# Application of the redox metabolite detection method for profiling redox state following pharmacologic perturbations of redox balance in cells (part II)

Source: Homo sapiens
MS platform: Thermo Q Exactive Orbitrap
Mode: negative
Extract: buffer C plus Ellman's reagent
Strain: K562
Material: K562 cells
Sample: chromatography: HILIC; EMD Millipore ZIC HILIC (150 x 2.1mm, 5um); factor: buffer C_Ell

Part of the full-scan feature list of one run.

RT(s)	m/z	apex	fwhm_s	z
335	582.020	6.8e4	6	-
337	89.032	4.8e5	13	-
337	90.031	3.5e5	21	-
337	89.139	2.6e5	17	-
337	820.575	2.1e5	24	-
337	342.599	1.9e5	7	-
337	129.056	1.7e5	9	-
337	239.140	1.6e5	6	-
337	238.128	1.4e5	9	-
337	551.042	9.7e4	6	-
337	620.066	8.9e4	13	-
337	588.993	8.5e4	6	-
337	256.029	8.1e4	6	-
337	229.959	6.8e4	6	-
337	297.243	6.5e4	6	-
337	383.048	6.4e4	4	-
340	89.047	8.5e5	15	-
340	188.046	7.3e5	28	-
340	294.179	1.2e5	9	-
340	319.599	1.1e5	15	-
340	231.012	8.4e4	6	-
340	289.102	7.7e4	21	-
340	596.065	7.2e4	11	-
340	391.033	6.8e4	4	-
342	584.978	3.5e5	34	1
342	100.986	3.1e5	75	-
342	91.031	2.7e5	19	-
342	217.036	1.7e5	19	-
342	343.968	1.4e5	44	-
342	522.912	1.3e5	9	1
342	205.160	1.2e5	48	-
342	322.687	1.2e5	13	-
342	288.918	1.1e5	6	-
342	232.974	1.1e5	9	-
342	265.148	9.5e4	6	-
342	309.102	9.3e4	6	-
342	72.993	9.1e4	9	-
342	379.098	9.1e4	6	-
342	223.029	8.9e4	6	-
342	599.086	8.4e4	13	-
342	490.939	8.0e4	6	-
342	270.976	7.6e4	6	-
344	456.940	3.2e5	28	1
344	122.968	1.6e5	19	-
344	432.921	1.2e5	9	-
344	460.901	1.2e5	9	-
344	334.096	1.1e5	18	-
344	250.145	9.6e4	13	-
344	275.972	8.4e4	4	-
344	235.134	7.9e4	11	-
344	274.980	7.6e4	6	-
344	627.950	6.4e4	6	-
344	226.018	6.0e4	17	-
344	287.022	5.8e4	6	-
344	277.944	5.8e4	6	-
346	89.002	6.5e5	11	-
346	130.092	3.9e5	9	-
346	130.081	1.8e5	13	-
346	312.173	1.3e5	14	-
346	351.980	1.2e5	6	-
346	89.043	9.8e4	15	-
346	321.001	9.4e4	11	-
346	289.030	9.1e4	6	-
346	227.005	8.8e4	6	-
346	492.943	8.2e4	6	-
346	629.042	5.8e4	6	-
348	237.125	8.1e5	54	-
348	333.092	5.7e5	18	-
348	146.046	4.6e5	34	-
348	247.063	4.4e5	10	1
348	89.035	4.3e5	9	-
348	89.030	4.1e5	28	-
348	289.038	3.6e5	33	-
348	89.003	3.1e5	6	-
348	458.903	1.9e5	13	-
348	174.077	1.5e5	26	-
348	294.994	1.5e5	14	-
348	125.047	1.4e5	11	-
348	295.886	1.3e5	27	-
348	185.112	1.2e5	15	-
348	144.030	1.1e5	35	-
348	270.102	1.0e5	6	-
348	297.883	8.5e4	27	-
348	304.104	7.1e4	9	-
348	223.029	7.1e4	23	-
348	300.113	6.6e4	6	-
348	177.092	6.3e4	13	-
348	399.961	6.0e4	6	-
349	421.228	5.2e5	22	1
349	221.013	3.1e5	26	-
350	131.084	2.7e5	13	-
350	263.095	2.0e5	12	-
350	286.920	1.9e5	18	-
350	480.073	1.9e5	10	1
350	178.992	1.5e5	15	-
350	115.040	1.4e5	52	-
350	246.067	1.4e5	5	-
350	349.059	1.4e5	13	-
350	428.933	1.1e5	18	-
350	242.176	7.9e4	11	-
350	426.968	7.4e4	11	-
350	238.109	6.5e4	11	-
350	226.084	6.3e4	6	-
350	261.079	5.6e4	6	-
352	116.072	4.8e5	15	-
352	130.093	3.7e5	13	-
352	178.072	3.1e5	13	-
352	294.180	1.0e5	18	-
352	167.058	1.0e5	13	-
352	158.127	7.2e4	32	-
352	292.192	6.7e4	19	-
352	232.974	6.5e4	6	-
352	188.940	6.3e4	11	-
354	261.062	5.9e4	15	-
355	148.044	7.4e5	6	-
355	165.077	6.6e5	13	-
355	99.009	3.1e5	24	-
355	525.119	1.1e5	34	1
355	365.091	9.7e4	13	-
355	138.002	9.5e4	13	-
355	144.111	7.7e4	30	-
355	166.023	7.4e4	39	-
355	193.008	6.3e4	22	-
355	472.914	5.7e4	9	-
357	89.028	9.4e5	30	-
357	142.999	7.8e5	9	-
357	116.929	1.9e5	39	-
357	112.988	1.9e5	11	-
357	89.035	1.6e5	11	-
357	89.030	1.3e5	6	-
357	103.999	1.1e5	28	-
357	235.040	8.9e4	28	-
357	821.579	8.5e4	6	-
357	534.026	8.2e4	13	-
357	159.030	5.9e4	9	-
357	135.045	5.9e4	26	-
360	340.071	1.4e5	14	-
361	226.997	4.8e5	22	-
361	90.971	1.1e5	32	-
361	170.997	1.1e5	28	-
361	287.008	8.6e4	20	-
361	212.003	7.3e4	9	-
361	226.068	6.9e4	10	-
361	188.037	6.3e4	15	-
363	429.153	2.1e5	15	1
363	228.994	1.5e5	21	-
363	163.025	1.4e5	39	-
363	355.053	1.1e5	17	-
363	643.022	1.1e5	13	1
363	115.004	1.0e5	24	-
363	834.905	9.9e4	26	-
363	628.038	7.5e4	45	-
363	265.057	6.8e4	16	-
363	399.082	6.6e4	15	-
363	193.024	6.3e4	17	-
363	172.025	6.2e4	13	-
365	347.026	4.8e5	16	1
365	112.988	3.7e5	11	-
365	225.065	3.3e5	18	-
365	128.030	1.1e5	9	-
365	322.060	1.0e5	10	-
365	364.053	9.2e4	10	-
365	100.040	8.2e4	22	-
365	72.993	8.0e4	30	-
365	154.088	7.4e4	24	-
365	185.155	7.0e4	26	-
365	154.015	6.7e4	20	-
365	269.249	6.4e4	35	-
365	163.062	6.0e4	15	-
368	111.009	7.7e5	52	1
368	83.014	1.5e5	30	-
368	567.973	1.4e5	24	-
368	608.976	1.1e5	21	1
368	268.044	9.7e4	21	-
368	124.988	7.9e4	20	-
368	424.580	7.4e4	12	-
368	194.991	7.0e4	19	-
368	209.031	6.9e4	17	-
368	290.945	5.7e4	12	-
369	354.108	1.9e5	15	-
370	157.124	7.3e5	220	-
370	214.120	4.5e5	20	-
370	154.058	3.7e5	17	-
370	135.971	3.7e5	137	-
370	324.034	2.1e5	16	1
370	102.020	1.8e5	24	-
370	280.044	1.1e5	18	-
370	116.051	8.1e4	22	-
370	250.033	8.0e4	16	-
370	401.058	7.8e4	20	-
370	288.061	6.5e4	13	-
370	376.090	5.7e4	17	-
372	129.092	1.9e5	39	-
372	221.105	7.2e4	23	-
374	606.960	6.7e4	39	-
374	475.059	6.2e4	13	-
376	342.097	5.6e5	13	2
376	270.102	1.3e5	32	-
376	190.010	1.1e5	28	-
376	183.987	1.1e5	15	-
376	213.997	9.0e4	13	-
376	272.026	8.9e4	17	-
378	213.013	8.1e5	13	1
378	233.031	6.8e5	29	1
378	146.966	5.7e5	13	-
378	685.205	5.5e5	16	1
378	115.077	3.8e5	209	-
378	253.032	2.1e5	16	1
378	256.020	1.5e5	17	-
378	501.925	1.5e5	13	-
378	301.042	1.5e5	13	-
378	234.995	9.3e4	9	-
378	334.096	9.3e4	8	-
378	396.087	9.1e4	9	-
378	628.944	7.2e4	26	-
378	116.035	6.9e4	15	-
381	121.051	4.1e5	19	-
381	364.038	1.9e5	9	-
381	411.128	1.0e5	10	-
381	273.076	8.7e4	10	-
383	430.085	5.2e5	5	1
383	181.072	3.5e5	13	-
383	239.077	1.1e5	14	-
383	579.001	1.1e5	13	-
383	368.108	1.0e5	5	-
383	575.094	8.9e4	3	-
383	352.214	8.5e4	27	1
383	283.086	8.4e4	5	-
383	576.986	8.2e4	13	-
383	253.094	8.2e4	5	-
383	598.970	7.8e4	14	-
383	673.074	6.3e4	6	-
383	297.244	6.3e4	3	-
383	225.088	5.9e4	8	-
383	291.036	5.8e4	11	-
383	401.013	5.7e4	5	-
384	319.079	5.4e5	9	-
384	537.998	2.9e5	7	1
384	424.068	2.8e5	8	-
384	381.032	1.8e5	11	-
384	408.091	1.3e5	8	-
384	531.980	6.6e4	9	-
385	555.004	9.6e5	6	1
385	311.169	6.4e5	6	1
385	227.961	5.6e5	7	-
385	782.951	5.3e5	11	1
385	229.959	5.2e5	7	-
385	229.977	4.7e5	8	-
385	112.988	3.3e5	13	-
385	408.106	3.1e5	9	-
385	253.050	3.0e5	5	-
385	339.124	3.0e5	10	-
385	790.941	2.7e5	11	-
385	295.034	2.5e5	8	-
385	342.984	2.3e5	9	1
385	322.115	2.2e5	8	-
385	417.007	2.0e5	9	-
385	152.003	2.0e5	6	-
385	295.025	1.9e5	6	-
385	323.063	1.6e5	6	-
385	349.126	1.6e5	3	-
385	309.101	1.4e5	7	-
385	380.936	1.3e5	4	-
385	265.148	1.2e5	5	-
385	569.000	1.2e5	4	-
386	452.096	5.3e5	9	1
386	378.988	4.6e5	8	1
386	442.969	3.2e5	6	-
386	291.009	2.7e5	8	-
386	584.978	2.1e5	9	-
386	297.154	1.7e5	11	-
387	111.020	9.7e5	9	-
387	152.989	9.4e5	13	-
387	143.108	7.2e5	149	-
387	774.959	7.0e5	9	1
387	181.992	5.7e5	9	-
387	521.008	4.8e5	5	-
387	123.015	4.2e5	9	-
387	347.038	3.2e5	6	-
387	595.976	3.2e5	6	1
387	557.020	3.0e5	8	1
387	368.982	2.8e5	8	-
387	91.249	2.7e5	9	-
387	391.034	2.3e5	12	-
387	240.013	2.0e5	7	-
387	576.080	2.0e5	9	-
387	244.008	1.9e5	6	-
387	379.016	1.7e5	6	-
387	323.037	1.6e5	5	-
387	82.030	1.5e5	11	-
387	409.110	1.5e5	10	-
387	565.005	1.4e5	6	-
387	294.994	1.3e5	7	-
387	586.994	1.2e5	11	-
387	598.062	1.1e5	11	-
387	462.968	1.1e5	6	-
387	345.022	1.0e5	4	-
387	287.041	8.8e4	6	-
387	331.991	8.6e4	4	-
388	239.060	8.2e5	9	1
388	389.012	4.2e5	6	-
388	464.917	1.3e5	11	-
388	248.021	1.2e5	7	-
389	144.030	6.8e5	11	-
389	258.985	5.2e5	16	-
389	292.011	4.2e5	7	-
389	336.058	3.0e5	8	1
389	259.977	2.8e5	18	-
389	364.038	1.4e5	3	-
389	283.069	1.3e5	17	-
389	335.063	1.1e5	16	-
389	325.041	1.0e5	10	-
389	253.218	9.9e4	36	-
389	459.328	9.8e4	5	-
389	351.960	8.6e4	10	-
389	390.037	7.7e4	5	-
389	426.968	6.7e4	7	-
389	275.980	6.5e4	9	-
389	549.969	5.9e4	5	-
389	402.947	5.6e4	12	-
390	449.970	2.5e5	7	1
391	126.020	3.1e5	9	-
391	136.040	3.1e5	9	-
391	471.951	2.8e5	5	-
391	253.032	1.8e5	10	-
391	556.930	6.5e4	3	-
391	229.008	6.5e4	5	-
393	273.077	1.3e5	8	-
394	146.966	8.0e5	9	-
394	116.035	6.8e5	13	-
394	74.025	3.5e5	13	-
394	231.024	3.2e5	7	-
394	203.020	2.8e5	9	-
394	98.025	1.8e5	13	-
394	104.035	1.5e5	11	-
394	501.925	8.9e4	7	-
394	337.045	8.7e4	4	-
394	256.094	7.5e4	10	-
394	279.233	7.4e4	49	-
394	144.111	7.4e4	57	-
394	316.002	7.3e4	3	-
394	84.045	6.9e4	9	-
394	234.995	6.9e4	9	-
394	116.960	5.8e4	52	-
396	137.036	3.6e5	13	-
396	297.071	2.1e5	12	1
396	168.028	1.9e5	11	-
396	176.003	1.7e5	11	-
396	183.987	1.4e5	9	-
396	203.104	8.9e4	11	-
396	269.249	6.3e4	81	-
397	368.030	7.2e4	10	-
398	124.992	1.0e6	13	1
398	203.068	1.0e6	13	1
398	338.074	7.3e5	10	1
398	119.035	4.7e5	24	-
398	226.084	2.7e5	11	1
398	112.988	2.5e5	11	-
398	359.002	1.3e5	13	-
398	205.160	1.1e5	115	-
398	295.886	8.8e4	10	-
398	193.036	7.7e4	22	-
398	394.939	7.2e4	11	-
398	394.993	6.7e4	13	-
398	297.883	6.3e4	11	-
398	344.041	5.8e4	12	-
400	146.082	3.6e5	15	-
400	280.044	9.9e4	16	1
400	158.003	8.5e4	15	-
400	172.025	8.1e4	15	-
400	317.019	8.1e4	8	-
400	273.026	7.8e4	10	-
400	105.046	7.2e4	80	-
402	81.046	3.1e5	37	-
402	190.010	2.1e5	22	-
402	189.088	1.6e5	13	-
402	185.022	1.1e5	13	-
402	342.045	1.0e5	21	-
402	820.576	1.0e5	41	-
402	168.050	6.8e4	54	-
402	265.044	6.0e4	12	-
403	387.822	2.2e5	13	-
403	389.820	1.0e5	12	-
404	318.933	7.1e5	9	1
404	259.130	5.8e5	11	1
404	155.046	1.8e5	13	-
404	316.740	1.6e5	5	-
404	319.079	1.4e5	20	1
404	215.068	1.2e5	17	-
404	324.034	1.2e5	22	-
404	301.042	8.9e4	14	-
404	153.031	8.7e4	15	-
404	300.922	7.8e4	9	-
404	268.044	7.2e4	20	-
404	255.982	7.1e4	19	-
404	96.978	5.9e4	31	-
406	293.115	9.1e4	13	-
407	91.022	8.6e5	22	-
407	121.030	7.6e5	76	-
407	75.009	3.3e5	15	-
